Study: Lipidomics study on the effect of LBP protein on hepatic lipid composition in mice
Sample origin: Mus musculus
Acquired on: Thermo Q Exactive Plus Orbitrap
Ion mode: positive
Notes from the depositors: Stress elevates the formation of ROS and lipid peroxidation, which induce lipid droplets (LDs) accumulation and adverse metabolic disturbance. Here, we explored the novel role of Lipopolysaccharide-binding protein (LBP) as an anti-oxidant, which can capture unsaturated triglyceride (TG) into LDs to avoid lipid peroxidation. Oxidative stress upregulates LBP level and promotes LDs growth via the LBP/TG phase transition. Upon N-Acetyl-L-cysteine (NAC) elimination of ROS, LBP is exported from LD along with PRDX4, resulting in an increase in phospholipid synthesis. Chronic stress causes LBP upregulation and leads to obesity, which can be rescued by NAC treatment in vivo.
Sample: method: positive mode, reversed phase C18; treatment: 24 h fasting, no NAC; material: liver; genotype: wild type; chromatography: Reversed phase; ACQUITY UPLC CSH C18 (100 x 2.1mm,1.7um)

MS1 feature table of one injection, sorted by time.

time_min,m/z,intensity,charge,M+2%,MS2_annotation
10.63,759.5714,2.9e7,-,-,
10.67,752.5573,1.7e8,1,13,
10.67,782.5674,1.0e8,1,16,
10.69,778.5728,2.4e7,1,-,
10.69,772.6195,2.0e7,1,10,C44H87NO7P+
10.77,762.5988,3.1e8,1,12,C42H85NO8P+
10.77,686.5705,2.4e8,1,12,DG 40:6; C43H72O5 [M+NH4]+
10.77,691.5257,2.5e7,1,13,
10.77,714.6026,1.3e7,1,13,
10.79,785.6512,1.4e8,1,13,SM 40:2;O2; C45H89N2O6P [M+H]+
10.79,639.4949,2.1e7,1,9,
10.81,759.6357,2.5e8,1,12,SM 38:1;O2; C43H87N2O6P [M+H]+
10.81,634.5395,1.6e8,1,10,
10.85,660.5550,3.6e8,1,11,
10.85,665.5102,3.1e7,1,11,
10.85,754.5732,1.8e7,1,13,
10.85,643.5287,1.4e7,1,11,
10.85,339.2883,1.4e7,1,-,C21H39O3+
10.85,1204.7745,1.4e7,1,28,
10.86,788.6142,8.1e8,1,13,C44H86NO8P [M+H]+
10.92,811.6661,3.5e8,1,15,C47H92N2O6P+
10.92,796.5825,1.1e8,1,14,PE 40:4; C45H82NO8P [M+H]+
10.92,838.6294,6.2e7,1,-,
10.93,712.5861,2.3e7,1,-,DG 42:7; C45H74O5 [M+NH4]+
10.93,833.6485,1.5e7,1,12,C47H91N2O6P [M+Na]+
10.97,785.6516,7.9e7,1,13,C45H89N2O6P [M+H]+
10.99,814.6298,7.5e7,1,15,PC 38:2; C46H88NO8P [M+H]+
11.05,610.5397,1.0e9,1,9,
11.05,615.4941,3.1e8,1,9,
11.05,313.2727,7.1e7,1,3,
11.05,575.5016,6.8e7,1,9,C37H67O4+
11.05,631.4689,2.7e7,1,11,
11.05,285.2204,2.6e7,1,-,C20H29O+
11.05,593.5132,1.8e7,1,12,
11.05,1208.0003,1.6e7,1,41,
11.06,566.5490,1.3e8,1,9,Cer 36:1;O2; C36H71NO3 [M+H]+
11.06,548.5387,9.8e7,1,8,Cer 36:1;O2; C36H71NO3 [M+H-H2O]+
11.08,588.5316,2.1e7,1,-,
11.12,657.4845,2.7e7,-,-,
11.12,640.6223,2.1e7,1,12,
11.13,636.5554,2.0e9,1,10,DG 36:3; C39H70O5 [M+NH4]+
11.13,641.5094,3.3e8,1,11,C39H70O5 [M+Na]+
11.13,601.5181,9.8e7,1,9,C39H70O5 [M+H-H2O]+
11.13,337.2726,9.0e7,1,-,C21H37O3+
11.13,339.2883,8.3e7,1,3,
11.13,619.5290,7.3e7,1,10,
11.13,1260.0306,1.4e7,1,39,
11.20,746.5678,8.1e7,1,12,
11.22,712.5863,1.5e7,1,-,C45H78NO5+
11.24,796.5828,7.9e7,1,12,C45H83NO8P+
11.26,662.5705,9.1e7,1,12,DG 38:4; C41H72O5 [M+NH4]+
11.27,686.5705,7.0e7,1,11,DG 40:6; C43H72O5 [M+NH4]+
11.27,848.6507,1.4e7,1,20,
11.27,691.5261,1.4e7,1,13,C43H72O5 [M+Na]+
11.30,1484.9166,1.5e7,1,39,
11.31,772.5835,1.6e7,1,13,C43H83NO8P+
11.34,799.6668,1.2e8,1,14,C46H92N2O6P+
11.39,667.5262,2.7e7,1,11,
11.41,773.6515,1.1e8,1,13,C44H90N2O6P+
11.43,802.6303,1.2e7,1,14,PC 37:1; C45H88NO8P [M+H]+
11.45,780.5882,3.2e7,1,-,C45H83NO7P+
11.45,804.5884,2.7e7,1,-,C47H83NO7P+
11.48,596.5964,1.3e8,1,9,C38H78NO3+
11.50,748.6201,1.3e7,1,12,C42H86NO7P [M+H]+
11.58,691.5257,3.8e7,1,-,
11.60,686.5708,9.7e7,1,-,DG 40:6; C43H72O5 [M+NH4]+
11.60,712.5864,1.8e7,1,-,DG 42:7; C45H74O5 [M+NH4]+
11.62,824.6509,1.8e7,1,15,C48H90NO7P [M+H]+
11.62,624.5556,1.4e7,1,9,DG 35:2; C38H70O5 [M+NH4]+
11.67,758.2202,6.9e7,1,60,
11.67,622.6128,1.5e7,1,8,C40H80NO3+
11.69,688.5862,8.4e7,1,12,
11.69,693.5412,3.2e7,1,13,
11.69,650.5713,1.6e7,1,10,DG 37:3; C40H72O5 [M+NH4]+
11.77,603.4611,3.4e7,1,9,
11.77,625.4434,1.3e7,1,9,
11.80,780.5887,2.9e7,1,-,
11.84,972.7318,1.6e7,1,25,
11.86,835.6635,8.8e7,1,15,C47H93N2NaO6P+
11.86,816.6448,2.3e7,1,16,PC 38:1; C46H90NO8P [M+H]+
11.86,790.6304,2.0e7,1,13,C44H89NO8P+
11.88,813.6824,1.8e9,1,15,C47H93N2O6P [M+H]+
11.88,1626.3576,3.0e7,1,49,
11.88,203.4174,1.9e7,2,-,
11.88,203.4235,1.3e7,-,-,
11.92,946.7166,1.6e7,1,18,C52H99NO13 [M+H]+
11.96,787.6670,1.4e9,1,13,
11.96,662.5707,2.8e8,1,11,DG 38:4; C41H72O5 [M+NH4]+
11.96,688.5853,1.9e7,1,16,
11.96,667.5264,1.8e7,1,-,
11.96,341.3040,1.6e7,1,-,C21H41O3+
11.96,645.5448,1.4e7,1,-,
11.98,612.5554,7.4e7,1,9,DG 34:1; C37H70O5 [M+NH4]+
12.00,809.6488,4.9e7,1,14,
12.00,617.5109,3.9e7,1,7,
12.04,638.5709,3.1e8,1,10,DG 36:2; C39H72O5 [M+NH4]+
12.04,339.2883,5.3e7,1,2,C21H39O3+
12.04,603.5336,2.3e7,1,9,C39H71O4+
12.05,643.5257,1.3e8,1,10,
12.05,659.5005,1.7e7,1,15,
12.05,1264.0625,1.2e7,1,36,
12.18,669.5413,4.4e7,1,12,
12.20,664.5863,1.3e8,1,11,DG 38:3; C41H74O5 [M+NH4]+
12.20,620.5966,5.0e7,1,10,
12.20,602.5862,2.4e7,1,-,Cer 40:2;O2; C40H77NO3 [M+H-H2O]+
12.20,642.5788,1.4e7,1,9,
12.20,337.2726,1.2e7,1,2,C21H37O3+
12.22,774.5990,1.8e7,1,13,C43H85NO8P+
12.24,594.5807,9.0e7,1,9,
12.24,576.5697,4.8e7,1,9,
12.24,616.5632,2.5e7,1,8,
12.26,810.6802,3.9e7,1,16,HexCer 42:2;O2; C48H91NO8 [M+H]+
12.26,463.4471,2.6e7,1,5,
12.28,832.6615,1.5e7,1,15,
12.30,815.6968,2.3e7,1,14,
12.32,646.6122,1.6e8,1,12,Cer 42:3;O2; C42H79NO3 [M+H]+
12.32,628.6017,6.1e7,1,12,C42H78NO2+
12.32,668.5940,3.9e7,1,12,C42H79NNaO3+
12.34,784.6643,5.2e7,1,15,HexCer 40:1;O2; C46H89NO8 [M+H]+
12.34,806.6459,1.6e7,1,15,
12.36,789.6821,2.0e7,1,14,C45H93N2O6P [M+H]+
12.38,620.5968,4.4e7,1,11,
12.38,602.5863,1.9e7,1,18,
12.38,642.5791,1.6e7,1,10,
12.42,827.6979,1.6e7,1,15,
12.45,269.2256,2.3e7,1,2,
12.51,801.6825,6.4e8,1,14,
12.51,823.6636,6.6e7,1,14,
12.60,832.2382,3.5e7,1,68,
12.62,269.2256,5.4e7,1,2,
12.74,634.6125,3.9e7,1,11,Cer 41:2;O2; C41H79NO3 [M+H]+
12.74,656.5944,1.8e7,1,11,C41H79NNaO3+
12.74,616.6020,1.7e7,1,11,C41H78NO2+
12.79,624.6282,5.0e7,1,9,
12.81,608.5970,2.4e7,1,10,Cer 39:1;O2; C39H77NO3 [M+H]+
12.81,630.5787,1.3e7,1,8,C39H77NNaO3+
12.81,590.5861,1.2e7,1,10,C39H76NO2+
12.87,798.6803,3.6e7,1,17,HexCer 41:1;O2; C47H91NO8 [M+H]+
12.87,820.6616,1.2e7,1,15,
12.89,647.4579,5.9e8,1,11,
12.89,803.6980,1.3e7,1,12,C46H95N2O6P [M+H]+
12.94,634.6128,3.1e7,1,10,
12.94,616.6021,1.2e7,1,-,
12.96,619.5261,4.7e7,1,9,
12.96,974.7482,1.9e7,1,21,Hex2Cer 42:1;O2; C54H103NO13 [M+H]+
13.03,815.6983,1.3e9,1,15,C47H96N2O6P+
13.03,837.6793,8.4e7,1,16,
13.03,1630.3902,1.6e7,1,61,
13.03,203.9214,1.5e7,2,-,
13.05,744.5910,1.3e8,1,15,
13.05,727.5650,6.1e7,1,16,
13.05,772.6227,1.3e7,1,17,
13.05,749.5464,1.3e7,1,15,
13.07,666.6025,1.8e7,1,13,DG 38:2; C41H76O5 [M+NH4]+
13.07,640.5869,1.5e7,1,7,DG 36:1; C39H74O5 [M+NH4]+
13.24,670.6096,5.3e7,1,11,
13.24,1318.2295,3.2e7,1,44,
13.24,749.7478,2.9e7,1,14,
13.24,735.7325,1.7e7,1,14,
13.26,648.6282,6.8e8,1,11,Cer 42:2;O2; C42H81NO3 [M+H]+
13.26,630.6174,3.1e8,1,11,
13.26,1296.2479,3.0e7,1,41,C84H163N2O6+
13.31,1292.2137,1.6e7,1,38,
13.31,1270.2318,1.2e7,1,43,
13.33,622.6123,4.1e8,1,10,Cer 40:1;O2; C40H79NO3 [M+H]+
13.33,604.6015,2.1e8,1,9,
13.33,644.5945,3.5e7,1,9,C40H79NNaO3+
13.33,1266.1984,2.1e7,1,39,
13.33,1244.2170,1.7e7,1,38,C80H159N2O6+
13.33,723.7325,1.7e7,1,11,
13.33,709.7168,1.2e7,1,12,
13.37,812.6955,3.8e7,1,15,HexCer 42:1;O2; C48H93NO8 [M+H]+
13.37,829.7135,1.5e7,1,14,
13.39,906.2572,1.6e7,1,74,
13.55,829.7140,3.7e7,1,14,
13.59,269.2257,1.4e9,1,2,
13.59,213.1633,1.8e7,1,-,C16H21+
13.63,650.6439,1.3e7,1,11,
13.67,636.6281,2.0e7,1,10,Cer 41:1;O2; C41H81NO3 [M+H]+
13.79,814.6687,1.7e7,1,16,
13.83,636.6281,2.4e8,1,11,Cer 41:1;O2; C41H81NO3 [M+H]+
13.83,618.6174,1.1e8,1,10,C41H80NO2+
13.83,658.6097,3.8e7,1,11,
13.83,737.7481,1.4e7,1,14,
13.83,1294.2298,1.4e7,1,43,
13.99,647.5575,4.2e7,1,10,
14.15,269.2256,1.4e7,1,-,
14.31,672.6251,3.2e7,1,12,
14.34,650.6432,4.9e8,1,11,Cer 42:1;O2; C42H83NO3 [M+H]+
14.34,632.6327,1.9e8,1,11,
14.34,751.7631,2.3e7,1,14,
14.34,1322.2602,1.8e7,1,43,
14.34,1300.2783,1.6e7,1,40,C84H167N2O6+
14.34,737.7476,1.5e7,1,15,C47H97N2O3+
14.54,812.6530,1.1e9,1,18,
14.54,795.6269,2.9e8,1,18,
14.54,817.6072,6.5e7,1,18,
14.54,839.6608,1.2e7,-,-,
14.54,203.1601,1.2e7,2,-,
14.56,840.6836,1.3e8,1,19,
14.64,940.7368,1.6e7,1,28,TG 58:12; C61H94O6 [M+NH4]+
14.66,269.2257,2.2e8,1,2,
14.69,814.6921,2.3e7,1,20,
14.75,864.7059,1.4e7,1,-,TG 52:8; C55H90O6 [M+NH4]+
14.78,664.6595,1.9e7,1,12,Cer 43:1;O2; C43H85NO3 [M+H]+
14.89,966.7527,3.1e7,1,-,C61H101NNaO6+
14.93,914.7780,1.3e7,1,-,
14.97,890.7212,2.1e7,1,-,
14.99,916.7359,1.2e8,1,25,
15.02,1440.9862,4.1e7,1,39,
15.04,864.7053,2.1e7,1,-,
15.06,840.7052,3.4e7,1,-,TG 50:6; C53H90O6 [M+NH4]+
15.08,1467.0012,2.0e8,1,43,
15.08,599.5021,1.0e8,1,9,
15.08,1449.9759,5.1e7,1,44,
15.12,992.7679,2.0e8,1,27,C65H98O6 [M+NH4]+
15.12,1020.7993,2.4e7,1,26,
15.14,892.7365,2.7e8,1,23,TG 54:8; C57H94O6 [M+NH4]+
15.14,764.6746,3.2e7,1,12,
15.16,942.7515,2.1e8,1,-,TG 58:11; C61H96O6 [M+NH4]+
15.16,970.7826,3.1e7,1,23,
15.16,533.5254,1.4e7,1,7,
15.18,866.7208,9.9e7,1,-,TG 52:7; C55H92O6 [M+NH4]+
15.22,1493.0170,2.2e7,1,54,
15.24,916.7366,3.4e7,1,-,
15.27,816.7048,1.6e8,1,20,
15.27,790.6897,4.9e7,1,17,TG 46:3; C49H88O6 [M+NH4]+
15.27,844.7313,2.9e7,1,19,C53H98NO6+
15.27,890.7207,2.0e7,1,-,
15.35,918.7521,5.3e8,1,23,
15.35,1002.8466,1.6e7,1,24,
15.35,988.8324,1.2e7,1,26,
15.37,968.7678,3.3e8,1,25,
15.37,994.7840,9.7e7,1,-,TG 62:13; C65H100O6 [M+NH4]+
15.41,842.7210,1.1e8,1,-,TG 50:5; C53H92O6 [M+NH4]+
15.43,942.7521,6.5e7,1,-,TG 58:11; C61H96O6 [M+NH4]+
15.43,1443.0017,1.3e7,1,46,
15.45,868.7368,8.5e8,1,21,
15.45,892.7369,1.3e8,1,-,TG 54:8; C57H94O6 [M+NH4]+
15.45,952.8300,2.6e7,1,23,C61H110NO6+
15.45,938.8157,2.0e7,1,-,
15.47,1469.0170,7.6e7,1,40,
15.47,601.5184,2.0e7,1,11,
15.49,1451.9905,1.9e7,1,46,
15.49,912.7605,1.8e7,1,27,
15.51,894.7521,1.2e9,1,22,
15.51,964.8311,2.4e7,-,-,
15.51,979.8494,2.2e7,-,-,
15.51,223.6844,1.3e7,2,-,
15.52,932.7680,1.4e7,1,-,TG 57:9; C60H98O6 [M+NH4]+
15.54,944.7676,1.7e9,1,24,TG 58:10; C61H98O6 [M+NH4]+
15.54,972.7975,8.9e7,1,22,
15.54,1028.8625,2.8e7,1,28,
15.54,1014.8476,2.1e7,1,29,
15.54,236.1882,1.9e7,2,-,
15.54,949.7227,1.6e7,1,27,C61H98O6 [M+Na]+
15.54,236.4389,1.3e7,-,-,
15.56,830.7215,1.4e7,1,16,TG 49:4; C52H92O6 [M+NH4]+
15.58,978.8464,3.3e7,-,-,
15.58,965.8345,1.8e7,1,-,
15.58,1495.0322,1.2e7,-,-,
15.60,1203.3322,1.5e7,1,67,
15.60,1202.3322,1.2e7,-,-,
15.62,968.7675,1.8e8,1,-,TG 60:12; C63H98O6 [M+NH4]+
15.62,994.7838,9.0e7,1,-,C65H104NO6+
15.64,952.8287,1.3e7,1,22,
15.66,842.7212,1.1e8,1,-,TG 50:5; C53H92O6 [M+NH4]+
15.66,871.7491,1.8e7,-,-,
15.68,882.7529,5.8e7,1,21,TG 53:6; C56H96O6 [M+NH4]+
15.68,856.7368,2.1e7,1,20,TG 51:5; C54H94O6 [M+NH4]+
15.71,906.7528,5.1e7,1,-,TG 55:8; C58H96O6 [M+NH4]+
15.73,946.7825,7.2e8,1,33,
15.73,792.7058,9.8e7,1,14,
15.73,974.8115,2.6e7,1,-,
15.73,932.7675,2.1e7,1,30,TG 57:9; C60H98O6 [M+NH4]+
15.73,1030.8776,1.3e7,1,39,
15.73,1016.8623,1.2e7,1,25,
15.75,920.7681,2.0e9,1,22,
15.75,818.7213,1.1e8,1,22,
15.75,1004.8623,3.7e7,1,25,
15.75,990.8478,2.8e7,1,25,
15.75,925.7230,2.5e7,1,24,
15.75,230.1887,2.5e7,2,-,
15.75,230.4394,1.6e7,-,-,
15.75,230.1960,1.2e7,2,-,
15.77,996.7996,5.2e7,1,35,TG 62:12; C65H102O6 [M+NH4]+
15.81,844.7368,6.5e8,1,18,TG 50:4; C53H94O6 [M+NH4]+
15.81,944.7675,2.4e8,1,-,TG 58:10; C61H98O6 [M+NH4]+
15.81,970.7835,1.9e8,1,-,TG 60:11; C63H100O6 [M+NH4]+
15.81,928.8298,1.6e7,1,-,
15.81,1472.0369,1.5e7,1,14,
15.81,914.8158,1.2e7,1,23,
15.84,870.7526,1.4e9,1,21,
15.84,954.8458,2.6e7,1,25,
15.84,940.8309,2.1e7,1,-,
15.84,217.6850,1.8e7,2,-,
15.84,875.7080,1.7e7,1,15,
15.84,573.4863,1.2e7,1,-,
15.87,901.7222,2.4e7,1,21,
15.90,896.7679,4.8e9,1,21,TG 54:6; C57H98O6 [M+NH4]+
15.90,599.5026,5.7e7,1,-,
15.90,224.1886,4.9e7,2,-,
15.90,224.1956,3.5e7,2,-,
15.90,224.4393,3.2e7,-,-,
15.90,980.8620,3.1e7,1,24,
15.90,966.8463,2.4e7,1,-,
15.90,224.4462,2.2e7,-,-,
15.90,879.7419,2.0e7,1,-,
15.95,920.7677,1.9e9,1,-,
15.95,230.1885,1.9e7,-,-,
15.95,1004.8627,1.8e7,1,-,
15.95,230.1957,1.4e7,-,-,
15.95,575.5019,1.3e7,1,-,C37H67O4+
15.95,230.4393,1.3e7,-,-,
15.95,990.8476,1.3e7,1,-,
15.97,946.7829,1.1e9,1,-,
16.00,972.7992,6.6e7,1,-,TG 60:10; C63H102O6 [M+NH4]+
16.00,832.7368,1.7e7,1,-,TG 49:3; C52H94O6 [M+NH4]+
16.06,858.7525,2.2e8,1,20,TG 51:4; C54H96O6 [M+NH4]+
16.08,884.7680,2.0e8,1,27,
16.08,1032.8935,1.6e7,1,27,
16.08,912.7983,1.6e7,1,-,
16.10,948.7978,6.9e8,1,31,
16.10,976.8282,4.2e7,1,-,
16.11,1006.8783,2.7e7,1,26,
16.11,908.7674,2.5e7,1,-,TG 55:7; C58H98O6 [M+NH4]+
16.11,910.7827,2.3e7,1,-,TG 55:6; C58H100O6 [M+NH4]+
16.14,922.7834,2.3e9,1,24,TG 56:7; C59H100O6 [M+NH4]+
16.14,998.8150,2.6e7,1,34,TG 62:11; C65H104O6 [M+NH4]+
16.14,230.6924,2.6e7,2,-,
16.14,896.8491,2.0e7,-,-,
16.14,992.8627,2.0e7,1,33,
16.14,230.9432,1.6e7,-,-,
16.14,896.8709,1.6e7,1,-,
16.14,927.7379,1.5e7,1,24,
16.14,230.6998,1.4e7,2,-,
16.15,794.7213,2.1e7,1,-,
16.17,934.7829,3.5e7,1,-,TG 57:8; C60H100O6 [M+NH4]+
16.19,820.7366,3.9e8,1,17,TG 48:2; C51H94O6 [M+NH4]+
16.19,974.8128,5.3e7,1,-,TG 60:9; C63H104O6 [M+NH4]+
16.19,930.8447,2.4e7,1,-,
16.20,846.7522,1.5e9,1,19,TG 50:3; C53H96O6 [M+NH4]+
16.20,211.6850,1.8e7,-,-,
16.20,573.4857,1.3e7,1,-,
16.24,872.7682,4.5e9,1,19,
16.24,218.1889,4.9e7,2,-,
16.24,218.4396,3.1e7,-,-,
16.24,218.1956,2.9e7,2,-,
16.24,1727.5021,2.6e7,1,54,
16.24,942.8468,2.5e7,1,-,
16.24,218.4464,1.7e7,-,-,
16.24,877.7229,1.5e7,1,-,
16.24,855.7432,1.5e7,1,-,C55H98O6 [M+H]+
16.26,575.5019,4.7e7,1,-,C37H67O4+
16.26,956.8615,3.8e7,1,25,
16.26,982.8779,2.6e7,1,-,
16.27,898.7831,3.5e9,1,21,TG 54:5; C57H100O6 [M+NH4]+
16.27,224.6926,4.3e7,2,-,
16.27,599.5026,3.8e7,1,-,
16.27,601.5184,3.0e7,1,17,
16.27,224.9433,2.7e7,-,-,
16.27,1753.5170,2.2e7,1,84,
16.27,224.6996,2.0e7,-,-,
16.27,968.8617,1.9e7,1,-,
16.27,899.8907,1.4e7,-,-,
16.27,224.9504,1.3e7,-,-,
16.28,881.7554,1.6e7,1,-,C57H100O6 [M+H]+
16.32,922.7831,1.0e9,1,-,
16.32,948.7988,3.7e8,1,-,
16.32,896.7684,3.4e8,1,-,
16.32,230.6927,1.3e7,-,-,
16.33,910.7831,2.5e7,1,-,
16.35,974.8150,5.2e7,1,-,TG 60:9; C63H104O6 [M+NH4]+
16.39,834.7529,7.3e7,1,18,TG 49:2; C52H96O6 [M+NH4]+
16.41,860.7686,2.9e8,1,22,TG 51:3; C54H98O6 [M+NH4]+
16.43,950.8139,6.3e8,1,28,TG 58:7; C61H104O6 [M+NH4]+
16.43,978.8417,3.3e7,1,-,
16.44,886.7839,3.4e8,1,22,TG 53:4; C56H100O6 [M+NH4]+
16.44,912.7992,1.5e8,1,28,TG 55:5; C58H102O6 [M+NH4]+
16.44,929.7541,1.5e7,1,19,C59H102NaO6+
16.44,231.1963,1.3e7,2,-,
16.46,924.7986,1.2e9,1,25,TG 56:6; C59H102O6 [M+NH4]+
16.46,1008.8938,1.8e7,1,28,
16.48,954.8372,1.7e7,1,-,
16.48,994.8782,1.5e7,1,40,
16.48,903.7391,1.4e7,-,-,
16.50,976.8300,6.1e7,1,-,TG 60:8; C63H106O6 [M+NH4]+
16.50,936.7989,3.1e7,1,-,
16.52,822.7526,2.0e8,1,-,TG 48:1; C51H96O6 [M+NH4]+
16.53,932.8590,1.5e7,-,-,
16.55,848.7682,1.0e9,1,18,TG 50:2; C53H98O6 [M+NH4]+
16.55,879.7397,1.5e7,1,-,
16.57,874.7839,4.4e9,1,20,C55H104NO6+
16.57,601.5183,6.9e7,1,-,C39H69O4+
16.57,575.5017,5.7e7,1,-,
16.57,218.6924,4.6e7,2,-,
16.57,1731.5336,4.4e7,1,74,
16.57,958.8775,4.0e7,1,-,
16.57,577.5179,3.7e7,1,8,C37H69O4+
16.57,944.8613,3.0e7,1,-,
